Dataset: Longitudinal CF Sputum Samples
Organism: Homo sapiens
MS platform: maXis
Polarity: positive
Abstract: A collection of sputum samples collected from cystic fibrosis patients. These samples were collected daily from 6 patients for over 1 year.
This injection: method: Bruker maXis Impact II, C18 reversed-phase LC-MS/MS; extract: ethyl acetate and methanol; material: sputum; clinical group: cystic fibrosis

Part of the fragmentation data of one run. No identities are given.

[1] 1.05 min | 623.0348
Ion m/z	623.0314	540.0084	393.9710	476.0074	477.9868	558.0114	248.9794	351.9621	457.9834	455.9906
Relative	1.00	0.81	0.45	0.39	0.37	0.27	0.21	0.20	0.18	0.18

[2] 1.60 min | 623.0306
Ion m/z	540.0065	623.0364	558.0158	477.9872	475.9848	455.9855	393.9707
Relative	1.00	0.87	0.39	0.38	0.37	0.28	0.24

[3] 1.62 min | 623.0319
Ion m/z	540.0085	623.0291	477.9925	558.0194	455.9872	541.0068	393.9731	475.9803	331.9526
Relative	1.00	0.96	0.46	0.36	0.29	0.26	0.24	0.23	0.20

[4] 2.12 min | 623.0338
Ion m/z	623.0295	539.9990	558.0157	477.9907	393.9764
Relative	1.00	0.72	0.44	0.38	0.23

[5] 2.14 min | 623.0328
Ion m/z	540.0082	623.0416	351.9612	558.0176	477.9933	393.9709	475.9958	457.9929
Relative	1.00	0.49	0.27	0.25	0.19	0.18	0.16	0.14

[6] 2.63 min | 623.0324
Ion m/z	540.0096	623.0283	558.0182	393.9731	455.9973	475.9921
Relative	1.00	0.54	0.43	0.32	0.26	0.25

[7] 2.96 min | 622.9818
Ion m/z	540.0097	155.0804	70.0606	244.1297	127.0838	477.9829	475.9966	455.9805
Relative	1.00	0.65	0.61	0.53	0.45	0.37	0.34	0.31

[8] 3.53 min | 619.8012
Ion m/z	187.1080	540.0013	475.9883	215.1020	558.0339	136.0760	477.9876
Relative	1.00	0.95	0.53	0.51	0.46	0.30	0.29

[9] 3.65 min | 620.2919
Ion m/z	540.0114	558.0199	331.9571	477.9847	187.1061
Relative	1.00	0.58	0.34	0.27	0.24

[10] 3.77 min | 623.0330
Ion m/z	623.0317	540.0108	477.9925	558.0232	475.9900	129.0971	337.1121	413.9810
Relative	1.00	0.95	0.36	0.36	0.32	0.31	0.27	0.27

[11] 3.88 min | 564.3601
Ion m/z	133.0833	89.0551	177.1112	110.0675	120.0771	221.1350	547.3386	90.0585	283.1481	134.0846	136.0690	215.1530	159.0999
Relative	1.00	0.90	0.36	0.17	0.10	0.09	0.07	0.07	0.07	0.06	0.06	0.06	0.05

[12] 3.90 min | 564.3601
Ion m/z	89.0549	133.0835	177.1102	547.3328	307.1563	309.1923	129.0911
Relative	1.00	0.87	0.22	0.08	0.07	0.06	0.06

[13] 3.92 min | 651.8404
Ion m/z	129.0991	173.1250	84.0760	201.1227	213.0869	342.1335	86.0933	200.1398	187.0715	457.2386	258.1083	240.1319	470.2228	261.1559	226.1205	70.0613	185.1652	569.2924	130.1025	284.1262	130.0842	586.3179	209.0891	241.1372	185.0901	228.1303	253.1639	431.2080
Relative	1.00	0.60	0.46	0.32	0.30	0.24	0.22	0.22	0.18	0.16	0.14	0.13	0.12	0.10	0.10	0.10	0.09	0.09	0.09	0.09	0.09	0.08	0.07	0.07	0.07	0.07	0.07	0.06

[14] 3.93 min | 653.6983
Ion m/z	129.0992	173.1262	84.0757	240.1342	201.1220	187.0708	213.0860	200.1384	342.1317	185.0920	159.0745	258.1084	130.1042	470.2261	86.0914	185.1659	155.1161	261.1544	102.0511	386.2050	130.0861	586.3188	70.0600	355.1586	244.1283	339.2088	226.1195	528.2818
Relative	1.00	0.43	0.36	0.21	0.20	0.18	0.18	0.15	0.12	0.11	0.10	0.10	0.10	0.10	0.09	0.09	0.07	0.07	0.07	0.07	0.07	0.07	0.07	0.06	0.06	0.06	0.06	0.05

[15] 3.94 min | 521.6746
Ion m/z	129.0997	84.0763	173.1276	86.0908	213.0862	185.0905	201.1258	70.0596	240.1341	187.0700	120.0784	174.1262	159.0780	130.0874	258.1471	412.2253	130.1038	141.0645	359.1622	244.1275	358.2080	200.1387	258.1078	342.1324	315.1712	386.2021	217.0809	414.1957
Relative	1.00	0.39	0.29	0.23	0.20	0.16	0.14	0.13	0.12	0.11	0.10	0.07	0.07	0.07	0.06	0.06	0.06	0.06	0.06	0.06	0.06	0.06	0.06	0.06	0.05	0.05	0.05	0.05

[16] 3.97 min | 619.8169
Ion m/z	129.0995	173.1263	84.0761	133.0582	213.0875	86.0922	201.1230	258.1097	342.1294	70.0603	240.1346	200.1383	386.2063	185.0921	457.2395	120.0770	470.2249	227.0665	586.3228	155.1153	102.0519	187.0707	244.0928	130.1026	329.1449	569.2933	228.1340	528.2787
Relative	1.00	0.56	0.37	0.31	0.22	0.19	0.18	0.18	0.18	0.17	0.17	0.17	0.15	0.15	0.11	0.11	0.11	0.11	0.10	0.10	0.10	0.08	0.08	0.08	0.08	0.07	0.06	0.06

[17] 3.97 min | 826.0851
Ion m/z	129.1002	173.1258	200.1380	240.1334	201.1233	84.0757	342.1307	213.0890	258.1039	174.1345	470.2307	386.2034	728.3923	648.8431	729.4000	457.2383	471.3036	569.2944	355.1640	187.0701	471.2352	452.2199	453.2858	826.0765	343.1397	682.3881	185.0878	284.1238
Relative	1.00	0.54	0.35	0.27	0.26	0.20	0.18	0.16	0.16	0.14	0.14	0.14	0.13	0.11	0.11	0.10	0.09	0.09	0.08	0.08	0.07	0.07	0.07	0.07	0.07	0.07	0.06	0.06

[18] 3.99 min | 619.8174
Ion m/z	129.0994	173.1274	84.0765	133.0580	201.1225	213.0874	240.1339	70.0607	386.2034	200.1384	470.2228	540.0118	342.1315	185.0902	120.0786	586.3227	86.0918	457.2382	227.0665	287.1537	102.0533	177.1018	528.2859	258.1062	241.1310	155.1146	187.0691	429.2412
Relative	1.00	0.39	0.35	0.25	0.24	0.20	0.19	0.16	0.13	0.13	0.13	0.13	0.11	0.11	0.11	0.10	0.10	0.09	0.08	0.08	0.08	0.07	0.07	0.07	0.06	0.06	0.06	0.06

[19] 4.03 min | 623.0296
Ion m/z	623.0369	540.0000	129.0972	558.0184	173.1271	70.0621	476.0037	86.0912	72.0775	120.0783	393.9815	477.9838	342.1277	331.9611
Relative	1.00	0.92	0.79	0.74	0.62	0.61	0.56	0.44	0.43	0.43	0.42	0.42	0.41	0.40

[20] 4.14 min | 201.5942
Ion m/z	201.5940	110.0926	192.5886	111.0953	193.0909
Relative	1.00	0.97	0.35	0.18	0.15

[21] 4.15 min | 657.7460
Ion m/z	272.1729	129.1003	173.1275	84.0755	201.1226	175.1186	273.1778	255.1451	213.0883	187.0726	86.0921	200.1387	159.0768	258.1093	240.1347	457.2455	470.2330	342.1332	628.3411	226.1177	70.0593	528.2783	213.1607	174.1300	471.2867	370.1761	386.2062	329.1509
Relative	1.00	0.45	0.23	0.17	0.16	0.13	0.12	0.10	0.07	0.07	0.07	0.06	0.06	0.05	0.05	0.05	0.05	0.05	0.05	0.04	0.04	0.04	0.04	0.04	0.04	0.04	0.04	0.03

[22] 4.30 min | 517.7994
Ion m/z	173.1272	120.0779	201.0862	102.0516	201.1241	129.1001	84.0757	84.0398	499.3294	177.0995	228.1716	90.0510	370.2492	300.1914	185.1285	202.0875	205.0953	202.1250	155.0808	86.0912	183.0753	103.0507	121.0776	299.2078	228.1335	489.3197	277.1189	301.1935
Relative	1.00	0.98	0.55	0.53	0.43	0.37	0.30	0.22	0.20	0.16	0.16	0.15	0.15	0.13	0.13	0.12	0.11	0.11	0.10	0.10	0.08	0.07	0.07	0.07	0.07	0.07	0.06	0.06

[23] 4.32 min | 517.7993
Ion m/z	173.1267	120.0777	201.0862	129.0999	102.0513	84.0394	84.0761	86.0928	201.1215	121.0821	90.0509	242.1468	499.3272	174.1323	228.1702	185.1272	72.0762	202.0885	481.3170	370.2502	182.1277	177.0986	228.1326	103.0508	300.1932	155.0798	157.1334	202.1263
Relative	1.00	0.95	0.62	0.50	0.39	0.35	0.34	0.24	0.24	0.15	0.14	0.12	0.11	0.11	0.11	0.10	0.10	0.09	0.09	0.09	0.09	0.08	0.08	0.07	0.07	0.07	0.07	0.06

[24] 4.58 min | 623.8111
Ion m/z	622.0295	540.0039	129.0992	415.9742	558.0237	265.1140	70.0582	136.0773
Relative	1.00	0.24	0.11	0.08	0.08	0.06	0.05	0.05

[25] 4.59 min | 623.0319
Ion m/z	558.0230	540.0013	623.0325	475.9909	477.9955	413.9742	495.9941	365.1716	136.0729	159.0915
Relative	1.00	0.88	0.81	0.48	0.42	0.40	0.34	0.33	0.32	0.31

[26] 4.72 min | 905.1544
Ion m/z	234.1074	430.2308	147.0736	86.0915	256.1283	701.3487	201.0852	129.0989	217.0800	130.0469	238.1189	159.0900	369.2166	315.1825	70.0605	665.3644	555.2910	903.4451	173.0912	357.1445	468.2451	141.0994	169.0944	169.1326	829.4377	527.3066	351.2048	284.1631
Relative	1.00	0.43	0.37	0.37	0.35	0.33	0.29	0.28	0.28	0.26	0.21	0.21	0.20	0.19	0.18	0.17	0.17	0.17	0.16	0.16	0.15	0.14	0.14	0.14	0.14	0.14	0.14	0.13

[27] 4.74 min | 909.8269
Ion m/z	234.1078	430.2310	256.1295	86.0915	147.0741	159.0912	201.0863	238.1169	217.0808	357.1473	169.0976	903.4434	72.0753	351.2007	173.0909	715.3575	130.0467	369.2130	102.0516	197.1257	270.1521	129.0996	235.1103	272.1262	315.1840	70.0604	702.3510	832.4018
Relative	1.00	0.37	0.31	0.29	0.28	0.23	0.20	0.20	0.19	0.16	0.16	0.15	0.14	0.13	0.13	0.13	0.13	0.12	0.12	0.12	0.11	0.11	0.10	0.10	0.10	0.10	0.10	0.10

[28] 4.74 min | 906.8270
Ion m/z	234.1086	147.0737	430.2307	256.1283	86.0924	903.4346	238.1190	701.3517	315.1793	217.0793	665.3696	201.0853	130.0465	369.2165	129.0995	169.0955	351.2034	683.3846	159.0910	284.1622	555.2916	357.1407	527.3020	829.4403	494.7699	235.1102	341.2187	832.4041
Relative	1.00	0.49	0.38	0.34	0.31	0.25	0.25	0.24	0.23	0.22	0.22	0.21	0.21	0.20	0.19	0.18	0.18	0.17	0.17	0.15	0.15	0.15	0.15	0.14	0.13	0.13	0.13	0.13

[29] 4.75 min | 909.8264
Ion m/z	234.1081	147.0738	86.0917	159.0891	430.2322	217.0817	256.1280	715.3593	369.2151	238.1192	173.0904	129.0985	201.0853	130.0482	169.1314	235.1120	527.3043	141.0999	315.1824	70.0608	683.3873	351.2022	903.4391	197.1283	341.2198	169.0976	843.4648	357.1399
Relative	1.00	0.34	0.32	0.29	0.27	0.27	0.25	0.21	0.21	0.19	0.18	0.18	0.17	0.17	0.17	0.15	0.15	0.14	0.14	0.14	0.14	0.13	0.13	0.13	0.13	0.12	0.12	0.12

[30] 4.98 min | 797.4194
Ion m/z	169.1314	373.1512	197.1283	486.2339	316.1292	458.2426	86.0924	312.1906	345.1584	259.1086	170.1354	583.2896	116.0679	459.2445	487.2393	70.0606	215.1385	317.1318	374.1527	198.1244	682.3605	231.1159	209.0787	682.3185	460.2578	488.2452
Relative	1.00	0.91	0.88	0.50	0.49	0.46	0.33	0.31	0.22	0.19	0.16	0.14	0.14	0.13	0.13	0.11	0.10	0.10	0.09	0.08	0.07	0.06	0.06	0.06	0.05	0.05

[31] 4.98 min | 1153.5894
Ion m/z	472.2427	473.2433	668.3609	486.2343	169.1347	458.2445	682.3578	583.2922	326.1747	669.3602	373.1523	474.2521	487.2435	522.2867	374.1581	183.1477	454.2350	670.3644	459.2541	170.1341	654.3638	407.2700	211.1430	263.1056	327.1811	455.2175	571.3196	655.3547
Relative	1.00	0.28	0.28	0.17	0.13	0.09	0.09	0.07	0.07	0.06	0.05	0.05	0.05	0.04	0.03	0.03	0.03	0.03	0.03	0.03	0.03	0.02	0.02	0.02	0.02	0.02	0.02	0.02

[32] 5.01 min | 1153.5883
Ion m/z	472.2398	668.3655	473.2430	486.2407	458.2429	169.1291	583.2747	654.3569	373.1487	262.1040	474.2487	669.3631	487.2367	326.1693	407.2671	782.4409	375.1902	682.3600
Relative	1.00	0.30	0.27	0.20	0.11	0.10	0.08	0.08	0.07	0.07	0.07	0.07	0.06	0.06	0.06	0.05	0.05	0.04

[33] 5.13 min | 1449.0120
Ion m/z	729.3928	730.3979	632.3430	535.2879	614.3281	438.2350	731.3967	633.3416	536.2876	876.4639	615.3256	877.4681	439.2386	517.2725	732.3716	264.1729	518.2718	634.3439	503.3036	557.3033	167.1155	420.2234	878.4625	341.1834	1260.0104	323.1754	472.2206	729.2759
Relative	1.00	0.40	0.31	0.26	0.18	0.16	0.12	0.12	0.08	0.08	0.07	0.06	0.04	0.04	0.04	0.04	0.04	0.03	0.03	0.03	0.03	0.03	0.03	0.03	0.03	0.03	0.03	0.02

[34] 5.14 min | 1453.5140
Ion m/z	729.3940	730.3977	632.3436	535.2852	731.3911	438.2357	614.3288	876.4540	536.2957	633.3481	615.3397	877.4786	420.2211	439.2348	264.1761	323.1802	472.2161	503.2890	226.1139	517.2748
Relative	1.00	0.52	0.30	0.24	0.20	0.20	0.19	0.11	0.10	0.10	0.08	0.07	0.07	0.06	0.05	0.05	0.04	0.04	0.04	0.03

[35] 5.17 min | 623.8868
Ion m/z	622.0322	540.0058	86.0932	477.9888	455.9796	187.1420	331.9512	393.9740	323.1516
Relative	1.00	0.10	0.09	0.09	0.08	0.07	0.06	0.05	0.05

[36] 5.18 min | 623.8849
Ion m/z	622.0287	187.1450	540.0011	558.0190	477.9932	70.0583	215.1345	540.0521
Relative	1.00	0.17	0.14	0.07	0.06	0.06	0.05	0.05

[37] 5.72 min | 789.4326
Ion m/z	229.1541	373.1515	316.1295	537.2664	169.1319	326.1729	458.2412	86.0921	259.1076	70.0603	454.2332	555.2769	486.2351	650.3552	230.1571	288.1351	183.1473	374.1542	343.1988	345.1531	211.1448	317.1307	426.2382	538.2716	327.1314	231.1151	197.1270	668.3641
Relative	1.00	0.45	0.38	0.26	0.25	0.25	0.22	0.19	0.19	0.16	0.15	0.15	0.15	0.12	0.12	0.11	0.11	0.11	0.09	0.09	0.08	0.08	0.08	0.08	0.07	0.07	0.07	0.07

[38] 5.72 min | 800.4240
Ion m/z	229.1540	373.1510	316.1289	169.1312	458.2418	230.1571	86.0919	486.2375	70.0588	537.2658	374.1543	345.1540	326.1749	259.1088	454.2328	593.3295	459.2421	668.3675	480.2216	317.1328	676.3451	183.1482	211.1413	650.3557	288.1291	487.2414	555.2897	231.1131
Relative	1.00	0.25	0.24	0.15	0.15	0.13	0.11	0.11	0.11	0.10	0.10	0.08	0.07	0.07	0.07	0.06	0.05	0.05	0.05	0.05	0.05	0.05	0.05	0.05	0.04	0.04	0.04	0.04

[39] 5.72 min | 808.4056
Ion m/z	229.1538	523.7372	487.2454	523.2373	587.2625	623.7921	624.2955	373.1554	230.1584	637.7877	487.7478	86.0925	316.1316	680.3298	451.7274	754.8677	615.7853	808.4033	70.0601	587.7626	169.1329	458.2348	524.2410	593.3328	573.2610	755.3705	616.8047	486.2372
Relative	1.00	0.46	0.46	0.44	0.41	0.36	0.30	0.25	0.25	0.25	0.24	0.19	0.19	0.17	0.17	0.15	0.14	0.14	0.13	0.13	0.12	0.12	0.12	0.12	0.11	0.10	0.10	0.10

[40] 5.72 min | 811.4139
Ion m/z	229.1546	523.2392	487.2451	811.4111	487.7489	523.7389	623.7944	637.7937	70.0600	624.2938	615.7839	316.1273	638.2894	532.2480	573.2676	451.7274	754.8708	587.7706	86.0919	531.7488	680.3353	808.3963	808.9103	573.7740	169.1316	587.2668	230.1571	373.1516
Relative	1.00	0.71	0.54	0.42	0.36	0.34	0.31	0.29	0.26	0.25	0.24	0.23	0.20	0.19	0.18	0.18	0.18	0.18	0.17	0.16	0.16	0.16	0.15	0.14	0.14	0.14	0.13	0.13

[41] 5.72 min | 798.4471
Ion m/z	229.1541	373.1507	316.1295	230.1569	486.2359	169.1309	86.0913	480.2223	458.2410	326.1693	70.0610	537.2667	259.1087	345.1548	288.1351	374.1571	183.1447	676.3436	538.2554	231.1145	454.2245	650.3471	487.2417	342.2388	704.3514	441.2158	555.2831	317.1351
Relative	1.00	0.30	0.25	0.17	0.16	0.16	0.15	0.13	0.12	0.12	0.11	0.10	0.10	0.09	0.08	0.07	0.07	0.07	0.07	0.07	0.06	0.06	0.05	0.05	0.05	0.05	0.05	0.04

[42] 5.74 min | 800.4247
Ion m/z	229.1546	86.0914	316.1319	70.0605	373.1483	169.1297	458.2349	259.1065	183.1471	555.2745	231.1125	197.1257	593.3277	486.2411	288.1343	345.1538	537.2779	676.3451	230.1576	317.1349	343.2011	193.0850	326.1740	704.3416	677.3492	544.2768	454.2340	751.3952
Relative	1.00	0.32	0.30	0.22	0.21	0.15	0.14	0.11	0.10	0.09	0.09	0.09	0.09	0.08	0.08	0.08	0.07	0.07	0.06	0.06	0.06	0.06	0.06	0.06	0.05	0.05	0.05	0.05

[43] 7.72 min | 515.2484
Ion m/z	459.2476	104.1027	313.2747	460.2557	146.9798	86.0915	137.0530	184.0739	314.2778	123.0383	478.3308	95.0807	359.1837	325.1588
Relative	1.00	0.47	0.23	0.22	0.19	0.09	0.07	0.06	0.05	0.05	0.05	0.04	0.04	0.04

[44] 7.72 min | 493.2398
Ion m/z	184.0724	104.1034	124.9973	86.0922	313.2747	478.3306	185.0752	258.1107	166.0611
Relative	1.00	0.29	0.08	0.07	0.05	0.04	0.03	0.03	0.02

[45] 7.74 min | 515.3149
Ion m/z	459.2503	104.1035	313.2736	146.9797	460.2527	86.0930	314.2772	478.3271	181.0833	415.2259	176.9944	165.0921	105.1079	254.9873
Relative	1.00	0.53	0.32	0.28	0.24	0.08	0.05	0.05	0.05	0.04	0.04	0.04	0.03	0.03

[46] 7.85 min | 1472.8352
Ion m/z	609.3367	610.3322	496.2534	497.2401	611.3304	592.3193	581.3420	328.1670	771.4289	214.1179	396.2278	469.2495	593.2925	329.1482	907.4933	283.1458	282.1832	612.3366	945.5057	397.2174	426.2056	834.9717	593.3372	819.4840	495.3011	737.4168	770.9445	285.1555
Relative	1.00	0.52	0.28	0.24	0.21	0.13	0.13	0.12	0.12	0.10	0.08	0.08	0.08	0.06	0.06	0.06	0.06	0.05	0.05	0.05	0.05	0.05	0.05	0.05	0.05	0.05	0.05	0.05

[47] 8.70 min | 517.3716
Ion m/z	517.3717	123.0367	121.0576	179.1020
Relative	1.00	0.12	0.05	0.04

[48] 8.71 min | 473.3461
Ion m/z	473.3449	123.0401	97.0593	111.0774	313.1659	223.0929
Relative	1.00	0.08	0.06	0.05	0.05	0.05

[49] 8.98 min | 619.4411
Ion m/z	619.4407	181.0816	540.0106	123.0392	345.1593	255.1281	311.1602	291.1499	323.1441	363.1808	558.0161	123.0777	224.1060	377.2289
Relative	1.00	0.07	0.07	0.06	0.06	0.06	0.06	0.05	0.05	0.05	0.05	0.05	0.05	0.05

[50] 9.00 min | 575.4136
Ion m/z	575.4168	123.0400	195.0959	97.0572	111.0764	95.0814	153.0190	183.0576	153.0890	341.1621	251.1300	263.1303	177.1231	223.0972	309.1719	137.0577	255.1221
Relative	1.00	0.11	0.07	0.05	0.05	0.04	0.04	0.04	0.03	0.03	0.03	0.03	0.03	0.03	0.03	0.03	0.03

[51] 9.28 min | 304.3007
Ion m/z	304.3015	80.0443	137.0953
Relative	1.00	0.25	0.03
